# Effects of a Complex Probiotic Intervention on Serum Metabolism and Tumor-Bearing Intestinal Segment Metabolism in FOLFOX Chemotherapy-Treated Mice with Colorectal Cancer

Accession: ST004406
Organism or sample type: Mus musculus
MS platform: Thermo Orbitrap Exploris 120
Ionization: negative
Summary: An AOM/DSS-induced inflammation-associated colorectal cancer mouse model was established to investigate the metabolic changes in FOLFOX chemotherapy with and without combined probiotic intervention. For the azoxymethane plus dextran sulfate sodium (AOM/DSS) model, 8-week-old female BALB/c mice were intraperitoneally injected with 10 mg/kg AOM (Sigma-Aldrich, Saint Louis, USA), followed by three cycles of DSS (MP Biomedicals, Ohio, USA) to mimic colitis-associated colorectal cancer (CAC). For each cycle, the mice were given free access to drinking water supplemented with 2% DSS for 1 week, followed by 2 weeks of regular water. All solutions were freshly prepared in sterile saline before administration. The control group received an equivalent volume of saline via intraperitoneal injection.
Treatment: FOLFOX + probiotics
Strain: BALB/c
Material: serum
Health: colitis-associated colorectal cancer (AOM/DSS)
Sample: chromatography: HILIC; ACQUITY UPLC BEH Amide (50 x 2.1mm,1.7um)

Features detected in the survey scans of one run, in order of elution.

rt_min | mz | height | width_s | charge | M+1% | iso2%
2.62 | 398.265 | 1.4e5 | 3 | - | - | -
2.62 | 248.092 | 1.2e5 | 6 | 1 | 24 | -
2.62 | 432.249 | 1.1e5 | 3 | - | - | -
2.62 | 244.082 | 1.1e5 | 7 | - | - | -
2.62 | 427.171 | 1.1e5 | 4 | - | - | -
2.62 | 99.008 | 1.1e5 | 8 | - | - | -
2.62 | 291.094 | 1.1e5 | 5 | - | - | -
2.62 | 359.148 | 1.1e5 | 3 | - | - | -
2.62 | 175.097 | 1.1e5 | 3 | - | - | -
2.62 | 197.092 | 1.1e5 | 11 | - | - | -
2.62 | 258.055 | 1.0e5 | 3 | - | - | -
2.62 | 306.084 | 1.0e5 | 6 | - | - | -
2.62 | 221.154 | 9.7e4 | 7 | - | - | -
2.62 | 317.147 | 9.6e4 | 3 | - | - | -
2.62 | 288.060 | 9.3e4 | 3 | - | - | -
2.62 | 85.029 | 8.4e4 | 5 | - | - | -
2.62 | 299.097 | 8.3e4 | 3 | - | - | -
2.62 | 337.093 | 7.5e4 | 5 | - | - | -
2.62 | 252.061 | 6.8e4 | 6 | - | - | -
2.62 | 143.991 | 6.3e4 | 9 | - | - | -
2.62 | 99.028 | 6.2e4 | 12 | - | - | -
2.62 | 413.289 | 5.9e4 | 54 | - | - | -
2.62 | 335.078 | 5.4e4 | 7 | - | - | -
2.62 | 220.082 | 5.3e4 | 3 | - | - | -
2.62 | 241.037 | 5.3e4 | 5 | - | - | -
2.62 | 249.025 | 5.2e4 | 12 | - | - | -
2.62 | 324.092 | 5.1e4 | 5 | - | - | -
2.62 | 217.061 | 4.9e4 | 5 | - | - | -
2.62 | 351.073 | 4.7e4 | 8 | - | - | -
2.62 | 291.050 | 3.7e4 | 7 | - | - | -
2.62 | 273.100 | 3.2e4 | 9 | - | - | -
2.62 | 140.035 | 3.2e4 | 9 | - | - | -
2.62 | 235.120 | 3.1e4 | 27 | - | - | -
2.62 | 170.080 | 2.7e4 | 5 | - | - | -
2.62 | 231.977 | 2.4e4 | 9 | - | - | -
2.63 | 103.035 | 1.6e6 | 12 | - | - | -
2.63 | 119.034 | 1.3e6 | 5 | 1 | 5 | -
2.63 | 215.032 | 9.0e5 | 6 | 1 | 8 | 34
2.63 | 366.108 | 6.7e5 | 5 | - | - | -
2.63 | 310.149 | 2.9e5 | 3 | - | - | -
2.63 | 159.040 | 2.7e5 | 7 | - | - | -
2.63 | 191.019 | 2.5e5 | 7 | - | - | -
2.63 | 469.099 | 2.4e5 | 7 | 1 | 17 | -
2.63 | 154.036 | 2.1e5 | 18 | - | - | -
2.63 | 87.020 | 2.0e5 | 5 | - | - | -
2.63 | 333.058 | 1.6e5 | 3 | - | - | -
2.63 | 277.072 | 1.4e5 | 6 | - | - | -
2.63 | 134.865 | 1.2e5 | 7 | - | - | -
2.63 | 125.900 | 1.1e5 | 43 | - | - | -
2.63 | 209.066 | 1.0e5 | 6 | - | - | -
2.63 | 365.088 | 1.0e5 | 5 | - | - | -
2.63 | 262.092 | 9.6e4 | 4 | - | - | -
2.63 | 374.144 | 9.1e4 | 5 | - | - | -
2.63 | 383.145 | 9.0e4 | 4 | - | - | -
2.63 | 237.972 | 8.8e4 | 3 | - | - | -
2.63 | 450.092 | 8.4e4 | 7 | - | - | -
2.63 | 234.998 | 7.2e4 | 3 | - | - | -
2.63 | 269.087 | 6.2e4 | 4 | - | - | -
2.63 | 313.168 | 5.6e4 | 4 | - | - | -
2.63 | 267.082 | 5.5e4 | 5 | - | - | -
2.63 | 157.025 | 5.4e4 | 5 | - | - | -
2.63 | 391.068 | 5.3e4 | 9 | - | - | -
2.63 | 186.076 | 4.4e4 | 5 | - | - | -
2.63 | 338.087 | 4.0e4 | 3 | - | - | -
2.63 | 99.021 | 3.9e4 | 10 | - | - | -
2.63 | 379.067 | 3.6e4 | 5 | - | - | -
2.63 | 127.897 | 3.4e4 | 28 | - | - | -
2.63 | 134.047 | 3.0e4 | 25 | - | - | -
2.63 | 210.016 | 2.8e4 | 5 | - | - | -
2.63 | 227.139 | 2.7e4 | 3 | - | - | -
2.63 | 190.025 | 2.4e4 | 7 | - | - | -
2.65 | 179.055 | 1.1e6 | 5 | 1 | 8 | -
2.65 | 267.123 | 3.8e5 | 4 | 1 | 15 | -
2.65 | 165.033 | 3.5e5 | 3 | - | - | -
2.65 | 372.105 | 3.5e5 | 3 | - | - | -
2.65 | 439.192 | 3.5e5 | 3 | - | - | -
2.65 | 189.066 | 3.1e5 | 5 | 1 | 11 | -
2.65 | 247.165 | 2.3e5 | 3 | - | - | -
2.65 | 384.197 | 1.9e5 | 3 | - | - | -
2.65 | 208.028 | 1.5e5 | 7 | - | - | -
2.65 | 71.014 | 1.2e5 | 5 | - | - | -
2.65 | 99.008 | 1.1e5 | 3 | - | - | -
2.65 | 173.008 | 9.8e4 | 5 | - | - | -
2.65 | 115.003 | 9.4e4 | 7 | - | - | -
2.65 | 207.077 | 7.7e4 | 4 | - | - | -
2.65 | 410.146 | 7.1e4 | 3 | - | - | -
2.65 | 338.145 | 6.9e4 | 3 | - | - | -
2.65 | 468.102 | 6.3e4 | 7 | - | - | -
2.65 | 183.077 | 6.0e4 | 5 | - | - | -
2.65 | 425.109 | 5.9e4 | 3 | - | - | -
2.65 | 113.035 | 5.2e4 | 7 | - | - | -
2.65 | 263.057 | 4.6e4 | 4 | - | - | -
2.65 | 473.238 | 4.5e4 | 3 | - | - | -
2.65 | 260.058 | 4.1e4 | 4 | - | - | -
2.65 | 123.019 | 3.7e4 | 3 | - | - | -
2.65 | 163.024 | 3.6e4 | 3 | - | - | -
2.65 | 390.293 | 3.3e4 | 37 | - | - | -
2.65 | 161.009 | 3.1e4 | 11 | - | - | -
2.65 | 275.117 | 2.9e4 | 5 | - | - | -
2.65 | 156.066 | 2.2e4 | 15 | - | - | -
2.66 | 176.092 | 1.9e6 | 3 | 1 | 8 | -
2.66 | 398.165 | 1.7e6 | 3 | 1 | 15 | -
2.66 | 322.076 | 1.0e6 | 3 | 1 | 13 | -
2.66 | 445.198 | 5.6e5 | 3 | - | - | -
2.66 | 283.029 | 4.2e5 | 4 | 1 | 6 | -
2.66 | 88.040 | 4.0e5 | 3 | - | - | -
2.66 | 428.176 | 3.6e5 | 3 | 1 | 24 | -
2.66 | 303.080 | 3.6e5 | 4 | 1 | 11 | -
2.66 | 254.079 | 3.5e5 | 3 | 1 | 8 | 32
2.66 | 300.105 | 2.7e5 | 3 | - | - | -
2.66 | 321.080 | 2.3e5 | 3 | - | - | -
2.66 | 117.019 | 2.3e5 | 5 | - | - | -
2.66 | 102.056 | 2.2e5 | 3 | - | - | -
2.66 | 244.099 | 2.2e5 | 3 | - | - | -
2.66 | 392.118 | 2.0e5 | 3 | - | - | -
2.66 | 219.100 | 2.0e5 | 3 | - | - | -
2.66 | 146.082 | 1.7e5 | 3 | - | - | -
2.66 | 481.202 | 1.7e5 | 3 | - | - | -
2.66 | 200.092 | 1.6e5 | 6 | - | - | -
2.66 | 364.123 | 1.5e5 | 3 | - | - | -
2.66 | 75.008 | 1.3e5 | 10 | - | - | -
2.66 | 306.129 | 1.2e5 | 3 | - | - | -
2.66 | 282.032 | 1.2e5 | 3 | - | - | -
2.66 | 185.012 | 1.1e5 | 3 | - | - | -
2.66 | 319.054 | 1.0e5 | 3 | - | - | -
2.66 | 332.095 | 1.0e5 | 3 | - | - | -
2.66 | 142.998 | 1.0e5 | 5 | - | - | -
2.66 | 112.040 | 8.1e4 | 29 | - | - | -
2.66 | 363.140 | 7.7e4 | 3 | - | - | -
2.66 | 188.082 | 7.1e4 | 3 | - | - | -
2.66 | 91.028 | 7.0e4 | 5 | - | - | -
2.66 | 232.064 | 6.7e4 | 7 | - | - | -
2.66 | 316.118 | 6.2e4 | 3 | - | - | -
2.66 | 136.862 | 5.3e4 | 6 | - | - | -
2.66 | 410.130 | 4.8e4 | 3 | - | - | -
2.66 | 172.957 | 4.5e4 | 13 | - | - | -
2.66 | 130.014 | 4.4e4 | 6 | - | - | -
2.66 | 114.019 | 4.3e4 | 10 | - | - | -
2.66 | 147.946 | 3.9e4 | 12 | - | - | -
2.66 | 190.035 | 3.3e4 | 9 | - | - | -
2.67 | 406.151 | 7.3e5 | 3 | 1 | 19 | -
2.67 | 405.154 | 1.8e5 | 3 | - | - | -
2.67 | 128.071 | 1.3e5 | 3 | - | - | -
2.67 | 369.108 | 8.5e4 | 5 | - | - | -
2.67 | 318.027 | 8.0e4 | 3 | - | - | -
2.67 | 313.039 | 6.5e4 | 4 | - | - | -
2.67 | 193.035 | 6.2e4 | 5 | - | - | -
2.67 | 190.050 | 4.9e4 | 3 | - | - | -
2.67 | 223.797 | 4.4e4 | 5 | - | - | -
2.67 | 208.985 | 4.2e4 | 8 | - | - | -
2.67 | 173.986 | 3.9e4 | 7 | - | - | -
2.67 | 236.991 | 3.9e4 | 3 | - | - | -
2.67 | 137.010 | 2.6e4 | 10 | - | - | -
2.68 | 188.092 | 3.8e5 | 3 | - | - | -
2.68 | 397.115 | 2.8e5 | 5 | - | - | -
2.68 | 219.977 | 1.1e5 | 5 | - | - | -
2.68 | 457.235 | 8.1e4 | 10 | - | - | -
2.68 | 481.234 | 7.7e4 | 11 | 1 | 31 | -
2.68 | 199.058 | 7.7e4 | 10 | - | - | -
2.68 | 396.118 | 7.5e4 | 5 | - | - | -
2.68 | 146.045 | 7.4e4 | 3 | - | - | -
2.68 | 380.086 | 7.3e4 | 6 | - | - | -
2.68 | 155.020 | 5.3e4 | 8 | - | - | -
2.68 | 172.061 | 4.8e4 | 8 | - | - | -
2.68 | 526.261 | 3.0e4 | 3 | - | - | -
2.68 | 354.102 | 3.0e4 | 7 | - | - | -
2.69 | 146.965 | 1.1e6 | 2 | - | - | -
2.69 | 381.083 | 2.9e5 | 7 | 1 | 13 | -
2.69 | 245.042 | 1.5e5 | 4 | - | - | -
2.69 | 159.056 | 7.9e4 | 13 | - | - | -
2.69 | 332.153 | 5.8e4 | 3 | - | - | -
2.69 | 247.039 | 5.0e4 | 7 | - | - | -
2.69 | 222.951 | 4.2e4 | 3 | - | - | -
2.69 | 119.947 | 2.9e4 | 3 | - | - | -
2.70 | 325.088 | 1.4e6 | 5 | 1 | 11 | 2
2.70 | 272.061 | 7.1e5 | 5 | 1 | 9 | -
2.70 | 138.042 | 2.3e5 | 3 | - | - | -
2.70 | 311.222 | 1.0e5 | 3 | - | - | -
2.70 | 164.021 | 7.7e4 | 4 | - | - | -
2.70 | 309.056 | 3.2e4 | 3 | - | - | -
2.70 | 279.046 | 2.9e4 | 3 | - | - | -
2.70 | 266.041 | 2.2e4 | 3 | - | - | -
2.71 | 146.965 | 2.0e6 | 3 | - | - | -
2.71 | 244.043 | 1.4e6 | 3 | - | - | -
2.71 | 254.014 | 4.7e5 | 7 | 1 | 8 | -
2.71 | 299.072 | 4.7e5 | 4 | 1 | 10 | -
2.71 | 370.078 | 5.7e4 | 10 | - | - | -
2.71 | 228.993 | 3.3e4 | 7 | - | - | -
2.71 | 148.970 | 2.9e4 | 3 | - | - | -
2.72 | 209.948 | 1.3e6 | 6 | 1 | 13 | 13
2.72 | 240.098 | 2.5e5 | 14 | 1 | 13 | -
2.72 | 303.093 | 1.6e5 | 6 | - | - | -
2.72 | 134.894 | 1.4e5 | 6 | - | - | -
2.72 | 433.235 | 1.1e5 | 11 | 1 | 25 | -
2.72 | 272.098 | 1.1e5 | 10 | - | - | -
2.72 | 330.137 | 9.3e4 | 3 | - | - | -
2.72 | 225.926 | 6.9e4 | 8 | - | - | -
2.72 | 359.148 | 4.5e4 | 3 | - | - | -
2.72 | 409.234 | 4.3e4 | 9 | - | - | -
2.72 | 263.037 | 3.3e4 | 5 | - | - | -
2.72 | 307.046 | 2.6e4 | 3 | - | - | -
2.74 | 103.035 | 8.0e5 | 8 | - | - | -
2.74 | 364.086 | 3.7e5 | 3 | - | - | -
2.74 | 241.144 | 7.5e4 | 4 | - | - | -
2.74 | 425.008 | 4.5e4 | 4 | - | - | -
2.74 | 204.013 | 4.4e4 | 7 | - | - | -
2.74 | 367.960 | 3.1e4 | 4 | - | - | -
2.74 | 239.128 | 3.0e4 | 8 | - | - | -
2.74 | 351.986 | 2.9e4 | 3 | - | - | -
2.75 | 165.005 | 1.9e6 | 4 | 1 | 5 | -
2.75 | 387.052 | 1.4e6 | 4 | 1 | 10 | -
2.75 | 160.061 | 6.9e5 | 4 | - | - | -
2.75 | 267.008 | 6.5e5 | 6 | 1 | 6 | -
2.75 | 608.046 | 6.0e5 | 4 | 1 | 18 | 10
2.75 | 592.072 | 4.4e5 | 4 | 1 | 18 | -
2.75 | 488.003 | 4.1e5 | 4 | 1 | 12 | 10
2.75 | 74.024 | 3.7e5 | 4 | - | - | -
2.75 | 472.029 | 2.9e5 | 4 | - | - | -
2.75 | 365.070 | 2.2e5 | 3 | - | - | -
2.75 | 624.020 | 2.1e5 | 4 | - | - | -
2.75 | 181.000 | 2.1e5 | 4 | - | - | -
2.75 | 282.982 | 1.5e5 | 6 | - | - | -
2.75 | 813.067 | 1.4e5 | 3 | - | - | -
2.75 | 259.012 | 1.0e5 | 4 | - | - | -
2.75 | 466.012 | 1.0e5 | 4 | - | - | -
2.75 | 693.023 | 9.1e4 | 4 | - | - | -
2.75 | 708.997 | 8.4e4 | 4 | - | - | -
2.75 | 829.040 | 8.4e4 | 3 | - | - | -
2.75 | 586.055 | 7.6e4 | 3 | - | - | -
2.75 | 791.075 | 6.3e4 | 3 | - | - | -
2.75 | 299.967 | 6.2e4 | 4 | - | - | -
2.75 | 468.169 | 5.6e4 | 3 | - | - | -
2.75 | 419.115 | 5.6e4 | 3 | - | - | -
2.75 | 194.905 | 5.6e4 | 4 | - | - | -
2.75 | 550.989 | 5.2e4 | 4 | - | - | -
2.75 | 345.969 | 4.2e4 | 4 | - | - | -
2.75 | 411.093 | 4.0e4 | 6 | - | - | -
2.75 | 242.015 | 3.9e4 | 10 | - | - | -
2.75 | 224.004 | 3.5e4 | 9 | - | - | -
2.75 | 184.019 | 3.3e4 | 6 | - | - | -
2.75 | 588.954 | 3.1e4 | 4 | - | - | -
2.75 | 445.010 | 3.1e4 | 4 | - | - | -
2.75 | 668.057 | 3.0e4 | 4 | - | - | -
2.75 | 566.964 | 2.7e4 | 3 | - | - | -
2.75 | 395.115 | 2.3e4 | 4 | - | - | -
2.75 | 166.002 | 2.2e4 | 3 | - | - | -
2.76 | 139.026 | 1.7e6 | 4 | 1 | 4 | -
2.76 | 403.026 | 8.9e5 | 4 | 1 | 12 | 7
2.76 | 235.081 | 3.3e5 | 4 | - | - | -
2.76 | 183.028 | 2.8e5 | 6 | - | - | -
2.76 | 96.020 | 2.7e5 | 7 | - | - | -
2.76 | 503.977 | 1.4e5 | 4 | - | - | -
2.76 | 463.038 | 1.2e5 | 4 | - | - | -
2.76 | 227.128 | 1.1e5 | 5 | - | - | -
2.76 | 445.131 | 1.0e5 | 4 | - | - | -
2.76 | 461.126 | 9.8e4 | 6 | - | - | -
2.76 | 229.118 | 6.1e4 | 3 | - | - | -
2.76 | 687.007 | 6.0e4 | 3 | - | - | -
2.76 | 572.981 | 4.9e4 | 4 | - | - | -
2.76 | 545.041 | 4.3e4 | 5 | - | - | -
2.76 | 274.023 | 4.0e4 | 3 | - | - | -
2.76 | 121.999 | 3.8e4 | 4 | - | - | -
2.76 | 140.023 | 2.9e4 | 4 | - | - | -
2.76 | 283.284 | 2.5e4 | 12 | - | - | -
2.76 | 111.031 | 2.4e4 | 4 | - | - | -
2.77 | 141.016 | 1.7e6 | 6 | - | - | -
2.77 | 369.120 | 5.9e5 | 4 | 1 | 13 | -
2.77 | 181.071 | 4.3e5 | 4 | - | - | -
2.77 | 179.020 | 3.8e5 | 4 | - | - | -
2.77 | 244.066 | 2.3e5 | 6 | - | - | -
2.77 | 397.114 | 1.5e5 | 4 | - | - | -
2.77 | 414.234 | 1.5e5 | 2 | - | - | -
2.77 | 368.123 | 1.5e5 | 4 | - | - | -
2.77 | 144.066 | 1.4e5 | 3 | - | - | -
2.77 | 339.091 | 1.1e5 | 4 | - | - | -
2.77 | 296.098 | 8.3e4 | 4 | - | - | -
2.77 | 349.050 | 5.5e4 | 6 | - | - | -
2.77 | 281.255 | 5.3e4 | 5 | - | - | -
2.77 | 469.055 | 4.6e4 | 6 | - | - | -
2.77 | 485.029 | 4.4e4 | 4 | - | - | -
2.77 | 291.990 | 4.4e4 | 7 | - | - | -
2.77 | 766.119 | 4.1e4 | 3 | - | - | -
2.77 | 460.984 | 3.8e4 | 5 | - | - | -
2.77 | 570.045 | 3.2e4 | 4 | - | - | -
2.77 | 324.043 | 3.1e4 | 4 | - | - | -
2.77 | 136.891 | 3.1e4 | 6 | - | - | -
2.77 | 554.072 | 2.6e4 | 4 | - | - | -
2.77 | 281.268 | 2.4e4 | 10 | - | - | -
2.77 | 209.117 | 2.2e4 | 3 | - | - | -
2.78 | 113.024 | 8.6e5 | 2 | - | - | -
2.78 | 277.072 | 4.0e5 | 11 | - | - | -
2.78 | 340.020 | 2.1e5 | 6 | - | - | -
2.78 | 217.047 | 1.4e5 | 5 | - | - | -
2.78 | 264.034 | 1.1e5 | 6 | - | - | -
2.78 | 276.076 | 9.7e4 | 12 | - | - | -
2.78 | 342.994 | 6.0e4 | 6 | - | - | -
2.78 | 89.027 | 6.0e4 | 7 | - | - | -
2.78 | 265.068 | 5.9e4 | 8 | - | - | -
2.78 | 239.990 | 5.2e4 | 6 | - | - | -
2.78 | 346.024 | 4.8e4 | 6 | - | - | -
2.78 | 365.024 | 3.2e4 | 5 | - | - | -
2.78 | 493.096 | 2.9e4 | 4 | - | - | -
2.79 | 71.014 | 6.9e5 | 3 | - | - | -
2.79 | 130.050 | 6.9e5 | 4 | - | - | -
2.79 | 219.048 | 1.8e5 | 6 | - | - | -
2.79 | 203.022 | 1.3e5 | 33 | - | - | -
2.79 | 156.052 | 1.2e5 | 6 | - | - | -
2.79 | 422.023 | 7.0e4 | 6 | - | - | -
2.79 | 127.026 | 6.2e4 | 4 | - | - | -
2.79 | 572.125 | 5.7e4 | 4 | - | - | -
2.79 | 89.020 | 4.6e4 | 3 | - | - | -
2.79 | 300.065 | 4.1e4 | 4 | - | - | -
2.79 | 223.019 | 4.0e4 | 10 | - | - | -
2.79 | 84.951 | 4.0e4 | 4 | - | - | -
2.79 | 283.102 | 3.7e4 | 3 | - | - | -
2.79 | 519.999 | 3.7e4 | 3 | - | - | -
2.79 | 191.055 | 3.6e4 | 3 | - | - | -
2.79 | 203.029 | 3.0e4 | 8 | - | - | -
2.79 | 313.168 | 2.9e4 | 3 | - | - | -
2.79 | 280.008 | 2.8e4 | 4 | - | - | -
2.81 | 113.024 | 1.8e6 | 4 | - | - | -
2.81 | 101.024 | 1.6e6 | 7 | - | - | -
2.81 | 119.034 | 1.5e6 | 6 | - | - | -
2.81 | 310.150 | 3.1e5 | 4 | 1 | 16 | -
2.81 | 269.087 | 3.0e5 | 6 | 1 | 13 | -
2.81 | 283.029 | 1.9e5 | 6 | - | - | -
2.81 | 229.144 | 1.7e5 | 5 | - | - | -
2.81 | 344.134 | 1.6e5 | 5 | 1 | 23 | -
2.81 | 299.005 | 1.4e5 | 5 | - | - | -
2.81 | 129.030 | 1.1e5 | 12 | - | - | -
2.81 | 205.052 | 8.7e4 | 6 | - | - | -
2.81 | 463.092 | 7.7e4 | 4 | - | - | -
2.81 | 260.077 | 6.8e4 | 5 | - | - | -
2.81 | 381.007 | 6.2e4 | 3 | - | - | -
2.81 | 243.048 | 5.4e4 | 5 | - | - | -
2.81 | 504.025 | 3.5e4 | 4 | - | - | -
2.81 | 192.958 | 3.3e4 | 3 | - | - | -
2.81 | 260.979 | 3.0e4 | 3 | - | - | -
2.81 | 321.079 | 2.9e4 | 3 | - | - | -
2.81 | 222.062 | 2.7e4 | 3 | - | - | -
2.81 | 202.987 | 2.2e4 | 5 | - | - | -
2.82 | 547.167 | 1.2e6 | 5 | 1 | 19 | 6
2.82 | 546.171 | 2.6e5 | 5 | - | - | -
2.82 | 278.087 | 2.1e5 | 6 | - | - | -
2.82 | 314.064 | 1.8e5 | 6 | - | - | -
2.82 | 298.069 | 1.5e5 | 5 | - | - | -
2.82 | 219.977 | 7.6e4 | 5 | - | - | -
2.82 | 452.080 | 7.4e4 | 3 | - | - | -
2.82 | 243.134 | 7.1e4 | 3 | - | - | -
2.82 | 192.028 | 6.2e4 | 4 | - | - | -
2.82 | 359.118 | 6.0e4 | 3 | - | - | -
2.82 | 298.165 | 5.6e4 | 3 | - | - | -
2.82 | 374.990 | 5.5e4 | 4 | - | - | -
2.82 | 425.124 | 4.6e4 | 6 | - | - | -
2.82 | 119.946 | 4.0e4 | 3 | - | - | -
2.82 | 302.018 | 4.0e4 | 3 | - | - | -
2.82 | 396.982 | 4.0e4 | 3 | - | - | -
2.82 | 325.077 | 3.8e4 | 3 | - | - | -
2.82 | 314.979 | 3.1e4 | 4 | - | - | -
2.82 | 158.938 | 2.9e4 | 10 | - | - | -
2.82 | 255.046 | 2.7e4 | 4 | - | - | -
2.82 | 404.009 | 2.1e4 | 6 | - | - | -
2.83 | 341.082 | 1.4e6 | 6 | 1 | 11 | -
2.83 | 328.106 | 5.1e5 | 3 | - | - | -
2.83 | 220.995 | 8.0e4 | 23 | - | - | -
2.83 | 162.939 | 6.8e4 | 4 | - | - | -
2.83 | 554.256 | 6.6e4 | 6 | - | - | -
2.83 | 388.035 | 6.3e4 | 2 | - | - | -
2.83 | 309.092 | 5.7e4 | 5 | - | - | -
2.83 | 284.061 | 4.1e4 | 5 | - | - | -
2.83 | 437.289 | 4.0e4 | 48 | - | - | -
2.83 | 334.132 | 3.0e4 | 3 | - | - | -
2.83 | 295.263 | 2.6e4 | 14 | - | - | -
2.83 | 148.970 | 2.5e4 | 3 | - | - | -
2.84 | 141.016 | 1.9e6 | 6 | - | - | -
2.84 | 144.030 | 1.6e6 | 5 | - | - | -
2.84 | 148.043 | 1.5e6 | 3 | - | - | -
2.84 | 211.000 | 6.8e5 | 3 | 1 | 8 | -
2.84 | 302.072 | 1.6e5 | 5 | - | - | -
2.84 | 174.992 | 8.8e4 | 26 | - | - | -
2.84 | 398.122 | 6.9e4 | 6 | - | - | -
2.84 | 150.039 | 6.2e4 | 4 | - | - | -
2.84 | 457.135 | 5.8e4 | 5 | - | - | -
2.84 | 282.032 | 5.1e4 | 5 | - | - | -
2.84 | 473.238 | 4.5e4 | 4 | - | - | -
2.85 | 126.002 | 1.1e6 | 3 | - | - | -
2.85 | 201.025 | 9.6e5 | 32 | 1 | 14 | -
2.85 | 105.037 | 3.0e5 | 21 | - | - | -
2.85 | 281.066 | 1.4e5 | 3 | - | - | -
2.85 | 134.865 | 1.0e5 | 13 | - | - | -
2.85 | 285.270 | 8.7e4 | 55 | - | - | -
2.85 | 157.025 | 7.1e4 | 2 | - | - | -
2.85 | 171.102 | 6.2e4 | 52 | - | - | -
2.85 | 301.216 | 4.9e4 | 18 | - | - | -
2.85 | 366.138 | 4.3e4 | 3 | - | - | -
2.85 | 126.905 | 4.1e4 | 8 | - | - | -
2.86 | 215.103 | 2.9e5 | 3 | - | - | -
2.86 | 787.030 | 2.8e5 | 5 | - | - | -
2.86 | 387.106 | 2.5e5 | 6 | 1 | 17 | -
2.86 | 896.072 | 2.4e5 | 5 | - | - | -
